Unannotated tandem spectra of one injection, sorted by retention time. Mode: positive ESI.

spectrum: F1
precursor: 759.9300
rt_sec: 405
productMz: [184.0729,185.0744,204.0867,274.0920,311.2543,337.2812,366.1381,454.2803,502.4931,617.5892]
relInt: [999,109,83,191,65,77,149,62,64,73]

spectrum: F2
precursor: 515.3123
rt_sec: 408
productMz: [104.1077,146.9807,313.2709,459.2467,460.2532,475.2123,478.3306,479.3266,485.7722,515.3127]
relInt: [327,28,49,999,40,27,93,33,43,56]

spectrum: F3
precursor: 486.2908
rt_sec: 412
productMz: [95.0856,98.9850,109.1005,155.0129,173.0207,247.0560,257.2497,313.2726,314.2753,315.2788]
relInt: [51,190,26,125,95,38,30,999,237,28]

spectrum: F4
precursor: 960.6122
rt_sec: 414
productMz: [339.2881,340.2912,419.2571,462.2970,463.2994,480.3063,481.3109,482.3176,482.3582,483.3631]
relInt: [329,79,35,186,59,999,268,50,245,60]

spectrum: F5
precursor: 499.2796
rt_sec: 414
productMz: [104.1058,184.0732,339.2906,441.2348,459.2472,460.2481,475.2133,476.2128,482.3569,496.3356]
relInt: [111,150,89,126,999,68,168,81,63,68]

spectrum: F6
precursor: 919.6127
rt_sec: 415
productMz: [339.2887,340.2906,438.2941,440.3110,462.2991,480.3055,481.3109,482.3572,504.3405,544.3319]
relInt: [489,136,260,183,258,999,279,757,181,117]

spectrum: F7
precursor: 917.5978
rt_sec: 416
productMz: [104.1072,339.2877,438.2953,439.2987,462.2966,480.3087,481.3118,482.3585,483.3661,544.3395]
relInt: [73,368,320,72,143,741,199,999,183,65]

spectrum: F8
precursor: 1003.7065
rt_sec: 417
productMz: [104.1063,480.3434,481.3460,482.3583,483.3640,522.3536,523.3574,544.3354,1001.6919,1003.7081]
relInt: [122,384,99,424,105,999,259,62,217,205]

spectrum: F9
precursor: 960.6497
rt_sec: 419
productMz: [104.1081,184.0731,480.3438,481.3470,482.3592,502.3255,522.3527,523.3541,524.3585,544.3365]
relInt: [152,70,945,216,185,83,999,332,81,144]

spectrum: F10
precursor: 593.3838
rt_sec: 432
productMz: [129.1071,200.1363,268.2237,319.1363,382.2731,432.2326,450.3309,467.3599,544.3395,577.1342]
relInt: [291,820,635,405,830,316,388,426,999,602]

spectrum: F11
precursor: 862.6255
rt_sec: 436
productMz: [184.0725,264.2659,265.2721,520.5060,521.5109,601.5110,603.5267,604.5381,605.5469,606.5527]
relInt: [428,759,315,748,378,400,999,454,684,296]

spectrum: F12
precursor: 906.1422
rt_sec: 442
productMz: [341.3049,361.2722,366.1457,605.5538,627.5316,628.5383,629.5425,630.5494,631.5695,906.1386]
relInt: [99,46,30,32,999,418,290,161,82,185]

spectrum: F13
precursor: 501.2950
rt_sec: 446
productMz: [104.1046,137.0947,165.1710,195.1046,341.3045,361.2725,363.2908,443.2549,461.2613,462.2631]
relInt: [36,27,27,33,114,35,55,139,999,38]

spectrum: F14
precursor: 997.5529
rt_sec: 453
productMz: [204.0821,292.1047,366.1405,367.1417,400.3420,528.1939,630.6117,657.2332,994.7050,995.7136]
relInt: [238,292,999,135,221,209,298,700,321,164]

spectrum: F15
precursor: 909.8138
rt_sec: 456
productMz: [283.0215,550.3760,627.5265,628.5366,629.5507,630.5422,631.5511,649.5163,651.5311,653.5483]
relInt: [590,239,394,889,999,427,317,444,304,543]

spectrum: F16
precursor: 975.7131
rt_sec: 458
productMz: [264.2668,466.3294,508.3660,510.2952,510.3891,511.3945,612.6118,630.6158,631.6208,954.7238]
relInt: [71,69,83,49,999,300,32,131,102,37]

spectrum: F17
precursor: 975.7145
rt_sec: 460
productMz: [264.2651,265.2781,508.3755,509.3817,510.3903,511.3949,612.6081,630.6163,631.6204,954.7158]
relInt: [327,119,861,202,999,174,143,466,399,160]

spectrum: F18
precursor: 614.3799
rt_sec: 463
productMz: [138.0535,168.0677,186.0743,204.0856,264.2669,265.2628,366.1411,502.5018,520.5079,521.5139]
relInt: [291,454,152,612,999,196,144,157,643,161]

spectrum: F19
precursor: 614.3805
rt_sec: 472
productMz: [138.0546,144.0667,168.0637,186.0720,204.0863,264.2648,366.1360,502.4916,520.5089,521.5179]
relInt: [730,178,444,344,760,999,365,349,483,209]

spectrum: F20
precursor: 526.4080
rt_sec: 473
productMz: [102.0897,123.1191,184.0702,255.2292,312.2883,313.2902,314.2946,338.3046,341.2995,526.4103]
relInt: [62,66,125,488,999,256,48,89,118,164]

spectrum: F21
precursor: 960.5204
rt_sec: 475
productMz: [120.0818,237.1222,238.1288,555.2520,683.3118,684.3223,704.2942,791.9271,890.9946,956.0430]
relInt: [153,999,140,181,184,150,122,101,115,126]

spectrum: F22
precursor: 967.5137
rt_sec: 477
productMz: [237.1228,238.1241,504.1750,577.2367,630.6150,704.2875,805.3677,889.9966,890.4861,955.5323]
relInt: [999,172,187,219,247,177,175,226,236,291]

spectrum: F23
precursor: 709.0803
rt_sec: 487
productMz: [184.0730,185.0753,268.2258,437.2049,703.4111,705.5880,706.4899,706.5825,707.5771,709.0793]
relInt: [999,131,32,31,40,70,30,101,70,116]

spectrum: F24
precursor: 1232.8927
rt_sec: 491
productMz: [168.0636,184.0708,366.1388,367.1430,368.1490,744.5848,745.5939,746.6050,747.6114,748.6079]
relInt: [145,218,999,353,94,345,208,834,360,155]

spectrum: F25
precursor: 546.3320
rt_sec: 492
productMz: [263.0457,319.1069,320.1130,375.1697,376.1775,393.1878,431.2329,432.2419,487.2907,509.2776]
relInt: [77,463,43,999,276,68,329,48,61,40]

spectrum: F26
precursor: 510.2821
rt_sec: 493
productMz: [114.0811,118.0829,123.0395,184.0698,378.1814,397.1534,421.3227,453.2160,454.2169,510.2828]
relInt: [24,25,22,44,23,21,23,296,93,999]

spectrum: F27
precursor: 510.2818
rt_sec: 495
productMz: [122.0700,137.0566,139.0718,139.1057,140.0682,147.0787,224.1386,453.2132,454.2224,510.2784]
relInt: [91,99,83,83,111,95,146,368,83,999]

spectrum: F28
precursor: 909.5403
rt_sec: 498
productMz: [184.0713,283.0177,284.0193,537.2394,628.5284,629.5455,630.5577,649.5173,650.5127,909.5491]
relInt: [999,791,129,106,231,395,256,150,171,390]

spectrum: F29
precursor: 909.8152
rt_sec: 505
productMz: [125.0055,184.0749,283.0159,628.5284,629.5560,630.5535,653.5492,905.7164,906.7286,909.8112]
relInt: [279,614,248,391,999,436,374,279,455,637]

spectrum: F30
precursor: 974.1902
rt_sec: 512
productMz: [237.1224,612.5955,630.6179,631.6221,632.6250,648.6248,649.6309,954.7267,955.7233,956.7370]
relInt: [133,104,999,612,117,151,116,370,254,118]

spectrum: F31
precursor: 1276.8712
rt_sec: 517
productMz: [184.0725,185.0793,742.5690,743.5677,744.5896,745.5916,746.6024,747.6070,748.6105,749.6245]
relInt: [299,30,73,41,583,370,999,466,148,33]

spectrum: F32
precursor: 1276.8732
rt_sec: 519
productMz: [184.0713,744.5897,744.6774,745.5903,746.6024,747.6081,748.6118,758.5680,766.5736,768.5931]
relInt: [999,766,158,498,952,686,204,242,158,212]

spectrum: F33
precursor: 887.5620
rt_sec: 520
productMz: [97.0997,184.0726,203.1826,283.0148,341.3010,627.5333,628.5350,629.5446,630.5570,885.5390]
relInt: [51,366,54,142,253,999,391,218,88,81]

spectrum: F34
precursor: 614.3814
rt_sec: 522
productMz: [138.0540,168.0652,186.0753,204.0882,264.2673,265.2744,366.1376,502.4959,520.5048,521.5095]
relInt: [852,462,147,445,999,244,233,227,521,183]

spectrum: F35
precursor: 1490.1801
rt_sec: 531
productMz: [734.5624,744.5920,746.6062,758.5732,759.5709,760.5783,761.5823,762.5914,786.5966,1490.1780]
relInt: [546,404,291,478,350,999,693,319,252,310]

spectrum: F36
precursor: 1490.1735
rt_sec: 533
productMz: [184.0731,734.5762,744.5899,746.6066,758.5692,760.5830,761.5813,762.5930,770.6002,1490.1667]
relInt: [256,389,211,194,424,999,598,271,201,205]

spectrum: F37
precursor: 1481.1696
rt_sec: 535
productMz: [184.0721,734.5755,735.5664,758.5651,759.5676,760.5814,761.5824,1478.1337,1479.1566,1481.1743]
relInt: [311,368,284,510,293,999,311,252,453,611]

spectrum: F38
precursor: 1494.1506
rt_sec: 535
productMz: [184.0759,744.5877,745.5946,746.6041,747.6109,760.5830,770.5978,1492.1399,1492.1973,1494.1614]
relInt: [579,858,598,854,683,999,498,463,686,551]

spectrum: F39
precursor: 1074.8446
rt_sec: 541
productMz: [184.0735,683.4954,740.5518,742.5694,743.5708,746.6022,760.5815,769.5834,822.6348,1072.8668]
relInt: [136,73,114,999,285,71,68,67,59,68]

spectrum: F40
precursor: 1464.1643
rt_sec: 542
productMz: [184.0755,720.5905,734.5723,735.5754,744.5770,746.6036,758.5712,760.5870,761.5864,1464.1719]
relInt: [267,187,799,655,202,406,185,999,743,323]

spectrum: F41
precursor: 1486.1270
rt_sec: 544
productMz: [184.0708,730.5574,734.5651,735.5666,746.6015,756.5463,758.5762,760.5843,761.5895,786.6047]
relInt: [163,91,370,150,95,86,136,999,446,98]

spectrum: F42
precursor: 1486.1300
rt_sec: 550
productMz: [184.0751,734.5699,735.5704,746.6087,758.5605,759.5695,760.5833,761.5872,762.5956,786.5984]
relInt: [105,537,356,98,142,78,999,443,145,98]

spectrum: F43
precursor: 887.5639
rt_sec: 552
productMz: [105.0692,184.0730,283.0179,341.3025,625.5097,627.5367,628.5366,629.5596,630.5555,772.6288]
relInt: [73,999,165,277,76,876,317,134,113,91]

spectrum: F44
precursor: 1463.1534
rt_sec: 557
productMz: [184.0730,703.5768,704.5801,720.5848,725.5616,734.5668,735.5751,760.5901,761.5776,1463.1602]
relInt: [444,601,335,257,233,822,530,519,310,999]

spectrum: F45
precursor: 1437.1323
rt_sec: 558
productMz: [184.0728,703.5724,704.5738,705.5834,725.5546,734.5630,735.5713,756.5698,772.6232,1437.1423]
relInt: [181,999,748,114,127,401,209,74,139,404]

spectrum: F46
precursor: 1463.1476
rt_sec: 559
productMz: [184.0707,703.5732,704.5792,705.6057,734.5703,735.5676,746.6025,760.5852,761.5868,1463.1450]
relInt: [315,553,285,140,514,204,149,490,233,999]

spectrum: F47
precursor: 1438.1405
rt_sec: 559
productMz: [184.0722,703.5672,704.5767,705.5786,718.5670,725.5458,734.5673,735.5678,760.5825,1438.1447]
relInt: [551,999,533,361,136,141,238,168,148,621]

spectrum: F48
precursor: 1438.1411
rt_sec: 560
productMz: [184.0703,703.5700,704.5783,705.5883,718.5699,720.5827,725.5633,734.5693,1436.1462,1438.1471]
relInt: [438,999,677,276,150,105,223,153,182,652]

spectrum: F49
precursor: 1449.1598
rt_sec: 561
productMz: [184.0735,703.5743,704.5769,705.5756,720.5861,721.5839,724.5287,725.5549,746.5983,1447.1427]
relInt: [242,999,342,67,83,44,98,73,62,45]

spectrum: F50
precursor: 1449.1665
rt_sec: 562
productMz: [184.0726,703.5717,704.5734,705.5762,718.5635,720.5947,725.5549,726.5609,1447.1643,1449.1660]
relInt: [187,999,363,91,62,82,210,68,151,195]

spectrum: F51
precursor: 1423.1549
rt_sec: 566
productMz: [184.0714,703.5737,704.5732,705.4668,705.5785,718.5602,720.5902,725.5543,1421.1733,1423.1593]
relInt: [284,999,432,46,140,49,136,81,86,130]

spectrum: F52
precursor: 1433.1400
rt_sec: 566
productMz: [184.0718,703.5009,703.5731,704.5751,705.5869,706.5898,725.5541,726.5521,734.5628,1408.1533]
relInt: [194,21,999,428,106,51,48,29,26,23]

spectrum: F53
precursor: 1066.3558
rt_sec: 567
productMz: [184.0745,204.0861,685.5568,703.5732,704.5841,725.5521,726.5538,727.5667,794.5942,808.6381]
relInt: [366,67,71,999,320,337,115,67,96,66]

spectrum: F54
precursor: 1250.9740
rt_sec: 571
productMz: [184.0727,339.2934,548.4157,703.5774,704.5744,705.5713,725.5640,746.6005,794.6140,804.5530]
relInt: [453,50,60,999,329,117,63,62,86,55]

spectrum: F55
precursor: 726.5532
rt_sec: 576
productMz: [184.0735,337.2733,339.2879,361.2738,364.2619,542.4885,543.4943,666.4810,667.4819,726.5568]
relInt: [265,642,449,477,185,999,460,930,441,300]

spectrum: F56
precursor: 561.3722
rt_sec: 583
productMz: [135.1096,189.0858,215.0666,253.0946,297.1270,298.2549,515.2347,516.4370,559.5057,561.3693]
relInt: [82,146,71,111,166,74,81,73,90,999]

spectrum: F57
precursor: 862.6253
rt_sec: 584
productMz: [184.0726,185.0776,264.2672,520.5132,603.5233,605.5574,679.5550,844.6180,859.6134,860.7086]
relInt: [999,113,151,177,70,66,56,63,48,47]

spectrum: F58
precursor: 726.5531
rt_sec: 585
productMz: [146.9814,184.0723,337.2733,339.2884,361.2737,542.4902,543.4938,666.4822,667.4869,726.5590]
relInt: [168,263,576,485,246,999,353,731,275,141]

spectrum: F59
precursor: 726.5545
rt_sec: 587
productMz: [146.9817,184.0725,337.2719,339.2879,361.2726,362.2761,542.4889,543.4913,666.4818,667.4868]
relInt: [167,256,883,487,415,182,999,447,967,412]

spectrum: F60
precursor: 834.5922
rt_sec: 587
productMz: [184.0727,236.2377,264.2668,265.2741,475.4721,492.4761,493.4814,776.5962,816.5784,832.5714]
relInt: [999,189,314,130,88,560,149,93,155,116]

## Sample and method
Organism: Homo sapiens
Mass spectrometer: maXis
Clinical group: cystic fibrosis
Method: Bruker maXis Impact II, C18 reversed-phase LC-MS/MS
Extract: ethyl acetate and methanol
Material: sputum
Dataset: Longitudinal CF Sputum Samples
Accession: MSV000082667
